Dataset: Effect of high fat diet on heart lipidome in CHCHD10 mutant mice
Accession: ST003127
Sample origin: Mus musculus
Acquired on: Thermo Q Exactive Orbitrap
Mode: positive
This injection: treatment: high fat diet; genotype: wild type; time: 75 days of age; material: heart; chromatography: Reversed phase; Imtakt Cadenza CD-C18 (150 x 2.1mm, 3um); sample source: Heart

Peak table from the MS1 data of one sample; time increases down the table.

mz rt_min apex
1047.9685 2.34 8.3e5
399.1441 2.48 5.8e5
358.2585 2.54 3.1e6
314.2323 2.56 8.1e5
287.2149 2.62 3.5e5
316.2480 2.69 6.5e5
443.2325 2.75 4.3e5
384.2740 2.79 2.2e6
368.2794 2.95 1.2e6
583.2543 3.20 6.4e5
416.2576 3.22 3.7e5
342.2633 3.24 1.8e6
372.3188 3.24 6.0e5
773.4924 3.28 4.4e5
852.6297 3.28 3.7e5
398.2405 3.28 3.7e5
421.3163 3.30 6.9e6
449.3477 3.30 5.0e6
768.5362 3.30 1.9e6
327.0074 3.30 1.6e6
414.2142 3.30 9.9e5
331.0015 3.30 5.7e5
394.2685 3.32 9.4e5
751.5099 3.32 8.4e5
505.4108 3.32 5.4e5
491.3946 3.32 3.6e5
376.2267 3.34 4.9e5
382.2942 3.34 4.5e5
435.3322 3.34 4.0e5
412.3049 3.42 6.9e6
546.2800 3.46 6.6e5
460.2684 3.48 6.9e6
432.2373 3.48 6.3e6
344.2789 3.48 4.3e6
453.1666 3.48 2.7e6
502.3153 3.48 9.6e5
459.2479 3.48 6.4e5
516.3311 3.48 5.5e5
488.2998 3.48 5.3e5
570.3166 3.48 4.8e5
474.2843 3.48 3.7e5
368.2790 3.50 6.6e5
583.2542 3.56 2.3e6
343.2949 3.58 6.1e5
302.2143 3.62 4.9e5
288.2528 3.70 2.1e6
425.1483 3.76 1.0e6
387.1927 3.78 2.9e6
432.2506 3.78 1.0e6
488.3135 3.78 3.6e5
409.1744 3.78 3.5e5
370.2949 3.93 2.7e6
394.2952 3.95 5.9e5
304.2995 3.97 3.5e5
416.3367 4.05 5.7e5
368.2791 4.07 7.0e5
396.3104 4.17 2.2e6
392.2539 4.17 1.1e6
493.3744 4.17 9.1e5
583.2546 4.30 7.1e5
385.2732 4.30 4.7e5
570.2822 4.32 2.9e6
478.3212 4.34 1.9e6
566.3236 4.34 1.0e6
592.2641 4.34 4.2e5
370.2946 4.40 3.2e6
542.3234 4.42 8.6e5
492.3078 4.42 3.7e5
440.3363 4.46 6.8e6
442.3533 4.46 4.4e5
621.3025 4.48 6.9e6
643.2844 4.48 3.5e6
603.2920 4.48 2.6e6
638.3290 4.48 1.4e6
464.3364 4.48 9.5e5
659.2556 4.48 8.4e5
280.2630 4.48 8.3e5
665.2662 4.48 8.2e5
298.2735 4.48 6.1e5
546.2819 4.52 4.0e5
437.3733 4.52 4.0e5
524.2767 4.54 3.5e5
337.2732 4.58 1.2e6
597.3031 4.58 6.8e5
619.2850 4.58 4.2e5
468.3080 4.72 1.6e6
468.3680 4.74 1.1e6
518.3237 4.76 5.9e6
288.2529 4.78 4.0e6
310.2348 4.78 1.4e6
396.3103 4.80 3.0e6
314.3048 4.93 3.8e5
371.3260 4.95 5.1e5
565.2699 4.97 6.5e5
531.2692 4.97 6.2e5
337.2729 4.98 3.4e6
466.3522 4.98 1.1e6
509.2867 4.98 1.0e6
472.3411 4.98 6.2e5
476.2767 4.98 4.6e5
490.2903 4.98 4.5e5
653.2931 5.00 4.9e5
1035.6386 5.02 1.1e6
873.9843 5.02 6.3e5
699.4087 5.04 1.8e6
363.2883 5.04 9.2e5
587.3124 5.04 8.9e5
675.2980 5.04 7.1e5
623.3164 5.04 6.3e5
422.3256 5.06 2.2e6
550.3270 5.06 1.7e6
1173.6252 5.06 1.5e6
652.2915 5.06 1.2e6
983.6671 5.06 7.5e5
1162.6300 5.06 6.5e5
626.3911 5.06 5.3e5
670.2621 5.06 5.1e5
710.2770 5.08 7.9e5
658.3076 5.08 7.0e5
667.2560 5.08 4.6e5
704.2622 5.08 4.5e5
391.2837 5.08 4.4e5
410.3252 5.14 3.9e5
572.2959 5.16 8.4e5
655.3144 5.16 6.5e5
468.3882 5.16 3.5e5
332.3301 5.18 7.6e5
386.3256 5.18 7.4e5
340.3201 5.20 1.1e6
1135.6695 5.22 7.1e6
1133.6513 5.22 2.1e6
509.2862 5.22 1.5e6
473.2655 5.22 6.5e5
1115.6040 5.24 2.5e6
675.4069 5.24 1.1e6
1091.6048 5.26 6.0e6
1073.5584 5.26 2.5e6
1107.5760 5.26 1.2e6
491.2756 5.26 1.1e6
596.3329 5.27 4.2e6
564.2482 5.27 3.4e6
1109.6506 5.27 2.4e6
1037.6559 5.27 1.5e6
1134.6568 5.27 1.5e6
580.2118 5.27 5.5e5
267.1714 5.27 5.4e5
570.2558 5.29 1.0e6
1113.5845 5.29 4.4e5
444.3570 5.31 2.8e6
532.2799 5.31 7.2e5
1101.6257 5.31 4.3e5
1066.6791 5.33 7.6e5
486.3787 5.33 6.3e5
412.3412 5.33 5.7e5
1085.6524 5.35 2.1e6
516.3058 5.35 1.2e6
1089.5866 5.35 6.9e5
1061.6524 5.37 5.2e6
1013.6535 5.37 1.8e6
961.6833 5.37 1.5e6
651.4082 5.37 9.7e5
386.3252 5.37 5.0e5
1067.6049 5.39 4.1e6
502.3274 5.39 2.5e6
1137.6832 5.39 1.3e6
1077.6261 5.39 6.8e5
608.3104 5.41 3.5e6
1095.6390 5.41 2.2e6
1139.6998 5.41 2.1e6
399.2497 5.41 1.6e6
492.3667 5.41 1.2e6
1083.5771 5.41 8.7e5
508.2817 5.41 8.0e5
1113.6844 5.43 4.7e6
610.3490 5.43 4.2e6
1021.6228 5.43 4.0e6
1071.6357 5.43 2.1e6
1043.6057 5.43 2.1e6
366.3358 5.43 1.4e6
361.2728 5.45 5.5e6
1027.5758 5.45 4.2e6
572.3336 5.45 3.1e6
1003.5760 5.45 2.6e6
1049.5578 5.45 1.2e6
552.3472 5.45 4.7e5
279.1585 5.45 4.5e5
550.2780 5.45 3.8e5
524.2737 5.47 7.1e6
554.2868 5.47 4.8e6
540.2483 5.47 1.8e6
452.2760 5.47 1.4e6
1025.5588 5.47 8.3e5
546.2563 5.47 7.1e5
452.3120 5.47 5.9e5
470.3725 5.49 8.0e5
576.2684 5.49 4.0e5
326.3773 5.51 3.9e5
282.2784 5.53 5.7e6
300.2890 5.53 3.3e6
639.3428 5.53 5.8e5
655.3155 5.53 5.7e5
675.4445 5.54 4.9e5
593.2999 5.54 4.2e5
303.2311 5.56 4.2e6
1089.6848 5.56 3.9e6
337.2727 5.56 2.9e6
997.6225 5.56 2.5e6
1044.6090 5.56 1.4e6
1019.6047 5.56 1.4e6
480.2966 5.56 9.3e5
1077.6272 5.56 8.7e5
979.5771 5.56 6.4e5
512.3942 5.56 5.6e5
438.3566 5.56 5.5e5
1065.5877 5.56 4.8e5
556.2950 5.56 4.6e5
987.6999 5.56 4.3e5
1047.6376 5.58 1.5e6
548.3334 5.58 9.8e5
862.5537 5.58 9.6e5
651.4075 5.58 9.1e5
598.3476 5.58 8.9e5
604.2904 5.58 8.0e5
627.2976 5.58 7.2e5
573.3024 5.58 5.9e5
454.3276 5.58 4.2e5
470.3843 5.60 3.3e6
586.3484 5.60 1.7e6
806.5672 5.60 1.4e6
810.5986 5.60 1.3e6
550.2885 5.60 1.1e6
876.7980 5.60 7.4e5
900.7984 5.60 6.9e5
874.7830 5.60 6.7e5
540.2502 5.60 6.5e5
387.2885 5.60 6.3e5
760.5822 5.60 6.3e5
788.6135 5.60 6.2e5
786.5973 5.60 6.0e5
758.5660 5.60 5.8e5
787.6018 5.60 5.5e5
450.3567 5.62 2.0e6
530.2861 5.62 1.2e6
902.8140 5.62 6.1e5
313.2730 5.62 4.9e5
482.3234 5.64 7.0e6
474.3577 5.64 7.7e5
430.3519 5.64 7.2e5
329.2249 5.64 4.1e5
284.3305 5.66 3.9e6
1065.6810 5.66 1.2e6
569.3028 5.66 5.2e5
481.2709 5.66 5.0e5
482.4049 5.68 4.5e5
570.4557 5.68 4.2e5
584.3106 5.70 2.3e6
599.3181 5.70 1.0e6
1137.6846 5.70 5.4e5
608.3101 5.72 7.2e6
562.3495 5.72 2.0e6
1139.7013 5.72 1.6e6
581.3074 5.72 1.4e6
1115.7003 5.72 1.1e6
1047.6382 5.72 1.1e6
298.3462 5.72 1.0e6
522.2562 5.72 7.1e5
1161.6837 5.72 4.9e5
621.3011 5.72 4.4e5
500.2739 5.74 4.4e6
339.2887 5.74 4.3e6
511.3029 5.74 1.3e6
533.2840 5.74 1.2e6
955.5760 5.74 1.0e6
516.2493 5.74 7.0e5
677.3140 5.74 5.0e5
460.2806 5.74 4.9e5
612.3657 5.74 4.6e5
493.2914 5.74 4.6e5
977.5586 5.74 4.5e5
596.3699 5.76 7.4e6
664.4286 5.76 4.4e5
634.3268 5.76 3.9e5
556.3024 5.78 7.1e5
618.3516 5.78 6.5e5
496.3995 5.78 6.1e5
506.2877 5.78 3.7e5
515.3835 5.80 1.1e6
494.3830 5.80 1.1e6
984.5536 5.80 6.3e5
456.3679 5.80 4.6e5
962.5710 5.80 4.3e5
1076.6150 5.80 3.9e5
508.3392 5.82 7.3e6
313.2731 5.82 6.7e6
507.2690 5.82 5.0e6
449.2654 5.82 3.5e6
529.2509 5.82 1.1e6
523.2433 5.82 8.5e5
595.3170 5.82 4.8e5
991.5471 5.82 4.3e5
756.5449 5.82 4.3e5
1013.5307 5.82 3.7e5
302.3048 5.84 2.2e6
284.2942 5.84 5.3e5
534.3545 5.84 5.0e5
531.3460 5.84 4.5e5
598.3494 5.86 5.3e5
553.3267 5.86 4.7e5
1034.5696 5.86 4.1e5
504.3081 5.87 1.3e6
712.5193 5.87 6.5e5
550.2896 5.89 6.4e6
387.2887 5.89 1.6e6
412.3414 5.89 1.5e6
566.2643 5.89 1.4e6
369.1245 5.89 1.2e6
572.2720 5.89 9.2e5
1055.6076 5.89 7.8e5
810.5990 5.89 6.2e5
806.5684 5.89 5.3e5
1077.5871 5.89 3.7e5
524.3706 5.89 3.6e5
342.3361 5.91 1.7e6
504.3438 5.91 1.6e6
534.2950 5.93 5.7e6
476.3730 5.93 1.9e6
991.6707 5.93 9.7e5
668.4935 5.93 8.5e5
1045.6220 5.93 6.2e5
493.2922 5.93 4.8e5
1015.6692 5.93 4.3e5
270.3150 5.95 1.8e6
365.3046 5.95 6.8e5
450.3571 5.99 6.8e6
256.2994 5.99 8.9e5
624.4672 5.99 8.7e5
466.2928 5.99 4.0e5
610.3265 6.01 1.9e6
491.2920 6.01 5.2e5
483.2859 6.01 4.4e5
466.3286 6.01 4.3e5
461.3039 6.01 4.0e5
612.3641 6.01 3.8e5
594.3522 6.03 4.7e6
506.3599 6.03 7.7e5
360.3618 6.03 3.4e5
368.3518 6.05 4.6e6
438.3573 6.05 9.5e5
505.3112 6.05 4.2e5
534.3540 6.05 3.9e5
567.3542 6.07 8.4e5
580.4415 6.07 5.9e5
1049.6566 6.07 4.9e5
510.3557 6.07 3.6e5
551.3805 6.09 2.1e6
1093.7173 6.09 1.2e6
629.3147 6.09 1.1e6
612.3235 6.09 8.5e5
606.3067 6.09 6.1e5
664.2952 6.09 5.5e5
688.5190 6.09 4.8e5
1071.6359 6.09 4.2e5
1065.6840 6.11 5.3e6
1050.7455 6.11 1.6e6
1081.6577 6.11 7.3e5
502.3884 6.11 5.5e5
399.3574 6.11 5.3e5
1091.6995 6.11 4.4e5
778.9943 6.13 1.4e6
505.3466 6.13 9.4e5
462.2976 6.15 3.4e6
1055.6417 6.15 2.1e6
1026.6587 6.15 1.4e6
1032.1390 6.15 1.2e6
496.2587 6.15 9.4e5
1023.6377 6.15 7.8e5
496.6317 6.15 4.8e5
1044.5823 6.17 8.6e5
644.4940 6.17 4.0e5
1029.6258 6.19 7.2e6
1067.6996 6.19 3.3e6
939.6989 6.19 2.5e6
515.3126 6.19 2.4e6
1002.6571 6.19 1.5e6
1010.6439 6.19 1.2e6
771.9653 6.19 1.0e6
1014.1540 6.20 3.1e6
765.9859 6.20 2.6e6
1018.1287 6.20 2.5e6
414.3573 6.20 1.9e6
762.9771 6.20 1.2e6
478.3277 6.22 7.1e6
530.3231 6.22 4.0e6
965.7144 6.22 3.0e6
496.2798 6.22 2.0e6
586.3077 6.22 1.3e6
1098.6297 6.22 1.2e6
598.3858 6.22 8.5e5
580.2918 6.22 8.2e5
651.4436 6.22 6.7e5
